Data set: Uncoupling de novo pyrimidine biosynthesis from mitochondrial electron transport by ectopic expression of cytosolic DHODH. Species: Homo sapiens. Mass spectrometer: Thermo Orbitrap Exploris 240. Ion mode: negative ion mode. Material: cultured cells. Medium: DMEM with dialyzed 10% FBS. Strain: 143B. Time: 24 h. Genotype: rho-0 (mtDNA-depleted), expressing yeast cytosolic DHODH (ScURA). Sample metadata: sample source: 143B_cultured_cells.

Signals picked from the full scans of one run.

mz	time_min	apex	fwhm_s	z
142.973	6.56	2.1e5	10	-
693.336	6.56	2.1e5	7	-
695.333	6.56	1.3e5	6	-
695.998	6.56	8.8e4	7	-
87.009	6.58	1.2e6	24	-
162.982	6.58	6.1e5	20	-
319.241	6.58	4.5e5	18	-
200.806	6.58	1.9e5	17	-
145.051	6.58	1.8e5	10	-
369.098	6.58	1.8e5	4	-
221.082	6.58	9.9e4	5	-
94.925	6.60	1.4e6	35	-
179.056	6.60	1.2e6	5	-
163.840	6.60	8.4e5	14	-
131.046	6.60	7.8e5	5	-
165.837	6.60	6.8e5	26	-
165.041	6.60	5.0e5	10	-
306.077	6.60	4.7e5	4	-
273.120	6.60	4.0e5	16	-
167.834	6.60	3.5e5	9	-
174.947	6.60	2.1e5	6	-
168.989	6.60	1.9e5	20	-
212.979	6.60	1.1e5	10	-
162.842	6.61	1.0e6	4	-
164.840	6.61	9.1e5	20	-
208.935	6.61	8.6e5	4	-
289.070	6.61	6.4e5	10	-
202.108	6.61	6.0e5	5	-
215.104	6.61	4.4e5	8	-
191.067	6.61	4.3e5	4	-
166.835	6.61	4.0e5	20	-
166.837	6.61	3.1e5	3	-
88.004	6.61	2.6e5	33	-
157.037	6.61	2.3e5	5	-
99.009	6.61	1.6e5	7	-
159.066	6.61	1.5e5	7	-
116.035	6.61	1.5e5	8	-
74.025	6.63	1.3e6	5	-
117.031	6.63	1.1e6	4	-
378.097	6.63	1.0e6	5	-
134.895	6.63	8.9e5	4	-
75.009	6.63	7.5e5	100	-
230.103	6.63	7.5e5	7	-
171.103	6.63	6.6e5	32	-
129.056	6.63	5.1e5	37	-
328.169	6.63	4.3e5	4	-
172.830	6.63	3.6e5	6	-
168.836	6.63	3.4e5	7	-
199.134	6.63	3.1e5	16	-
291.067	6.63	2.1e5	10	-
72.993	6.63	2.1e5	17	-
192.051	6.63	2.1e5	7	-
213.150	6.63	1.9e5	14	-
213.186	6.63	1.7e5	10	-
208.083	6.63	1.6e5	8	-
189.077	6.63	1.4e5	7	-
131.071	6.63	1.3e5	7	-
361.974	6.63	1.3e5	6	-
63.808	6.63	1.3e5	8	-
170.833	6.64	6.4e5	8	-
60.986	6.64	5.7e5	6	-
257.240	6.64	4.6e5	39	-
254.221	6.64	1.5e5	7	-
115.040	6.66	6.2e5	60	-
281.249	6.66	3.4e5	46	-
60.981	6.66	2.5e5	8	-
255.224	6.66	2.3e5	7	-
114.020	6.66	1.9e5	6	-
269.212	6.67	8.8e5	37	1
305.045	6.67	4.4e5	10	-
211.084	6.67	2.8e5	9	-
173.118	6.67	1.4e5	6	-
185.118	6.69	4.0e5	13	-
169.087	6.69	1.7e5	11	-
306.013	6.69	1.7e5	7	-
161.046	6.69	1.5e5	8	-
129.092	6.69	1.3e5	7	-
63.809	6.69	1.2e5	20	-
165.837	6.70	1.2e6	7	-
163.840	6.70	8.3e5	3	-
216.088	6.70	2.9e5	7	-
199.098	6.70	1.9e5	23	-
60.991	6.72	6.8e5	10	-
60.987	6.72	6.5e5	11	-
157.087	6.72	3.3e5	35	-
60.980	6.72	1.5e5	18	-
60.999	6.74	5.2e5	5	-
371.136	6.74	4.6e5	9	-
205.160	6.74	2.2e5	30	-
244.067	6.74	1.6e5	12	-
119.035	6.75	1.2e5	7	-
253.217	6.77	5.7e5	56	-
226.863	6.77	4.8e5	26	-
87.045	6.77	3.3e5	13	-
121.029	6.77	1.5e5	51	-
185.155	6.78	2.0e5	41	-
113.024	6.78	2.0e5	15	-
256.241	6.78	1.8e5	9	-
143.071	6.80	3.6e5	25	-
166.054	6.81	1.4e6	50	-
89.043	6.81	2.0e5	20	-
193.091	6.81	1.7e5	21	-
101.024	6.83	4.9e5	56	-
348.086	6.83	2.7e5	5	-
173.082	6.83	1.2e5	7	-
130.087	6.84	1.7e5	15	-
366.057	6.86	2.2e5	9	-
103.999	6.86	2.1e5	20	-
213.186	6.86	1.7e5	11	-
202.128	6.86	1.2e5	7	-
157.123	6.88	2.7e5	16	-
100.986	6.88	1.9e5	22	-
171.066	6.89	1.9e5	33	-
185.082	6.89	1.8e5	27	-
223.106	6.91	1.7e5	5	-
306.077	6.91	1.6e5	7	-
201.124	6.92	8.8e5	10	-
199.170	6.92	6.8e5	31	-
285.271	6.94	2.6e5	23	-
330.081	6.94	2.5e5	9	-
275.054	6.94	2.4e5	14	-
131.071	6.94	1.9e5	12	-
116.072	6.94	1.6e5	14	-
271.228	6.97	2.2e5	29	-
199.000	6.97	1.6e5	11	-
188.093	6.98	3.0e5	17	-
203.029	6.98	1.7e5	6	-
115.076	6.98	1.6e5	38	-
116.929	7.00	1.8e5	5	-
182.964	7.02	6.6e5	191	-
281.161	7.02	2.1e5	9	-
170.997	7.02	1.9e5	25	-
347.102	7.02	1.2e5	8	-
165.040	7.03	8.3e5	10	-
808.118	7.03	5.1e5	12	-
282.119	7.03	2.9e5	20	-
292.016	7.03	2.7e5	7	-
176.010	7.03	2.5e5	4	-
403.555	7.05	7.4e5	7	2
293.176	7.05	3.0e5	6	-
312.047	7.05	3.0e5	16	-
158.043	7.05	2.4e5	10	-
131.035	7.05	2.1e5	39	-
354.071	7.05	1.4e5	7	-
166.994	7.05	1.3e5	7	-
231.099	7.06	7.8e5	12	-
300.130	7.06	5.7e5	11	-
161.057	7.06	2.5e5	11	-
412.086	7.06	2.1e5	8	-
329.139	7.06	1.8e5	6	-
501.193	7.06	1.5e5	6	-
202.072	7.06	1.5e5	7	-
217.030	7.08	8.2e5	6	-
242.052	7.08	3.4e5	11	-
298.109	7.08	1.7e5	7	-
372.150	7.08	1.5e5	11	-
293.029	7.09	2.6e5	4	-
305.045	7.09	2.0e5	15	-
99.009	7.09	1.2e5	11	-
375.153	7.11	1.1e6	14	-
265.048	7.11	6.4e5	7	-
126.003	7.11	4.0e5	6	-
335.095	7.11	3.4e5	10	-
60.986	7.12	6.5e5	14	-
271.004	7.12	5.8e5	7	-
522.150	7.12	2.7e5	9	-
270.216	7.12	2.5e5	6	-
653.121	7.12	1.6e5	5	-
216.036	7.12	1.2e5	9	-
249.022	7.14	4.2e5	6	-
163.062	7.14	3.1e5	62	-
417.187	7.14	1.8e5	14	-
199.000	7.14	1.7e5	11	-
299.118	7.15	5.3e5	19	-
507.150	7.15	2.6e5	9	-
185.082	7.15	1.9e5	17	-
166.023	7.15	1.4e5	13	-
226.865	7.17	3.4e5	13	-
304.071	7.17	3.2e5	9	-
237.134	7.17	3.1e5	72	-
506.124	7.17	3.0e5	7	-
763.227	7.17	2.3e5	6	-
428.214	7.17	1.4e5	5	-
72.993	7.19	1.6e5	17	-
638.213	7.20	5.2e5	8	-
281.161	7.20	2.1e5	6	-
318.003	7.20	1.9e5	8	-
436.113	7.20	1.4e5	6	-
165.019	7.22	1.2e6	17	-
239.140	7.22	3.6e5	66	-
632.256	7.22	3.0e5	15	-
376.156	7.22	1.6e5	8	-
513.198	7.23	6.0e5	9	-
226.049	7.23	3.1e5	12	-
255.224	7.23	1.7e5	11	-
319.092	7.23	1.6e5	10	-
292.072	7.25	4.5e5	10	-
423.156	7.25	2.8e5	9	-
131.071	7.25	1.5e5	5	-
217.119	7.25	1.3e5	9	-
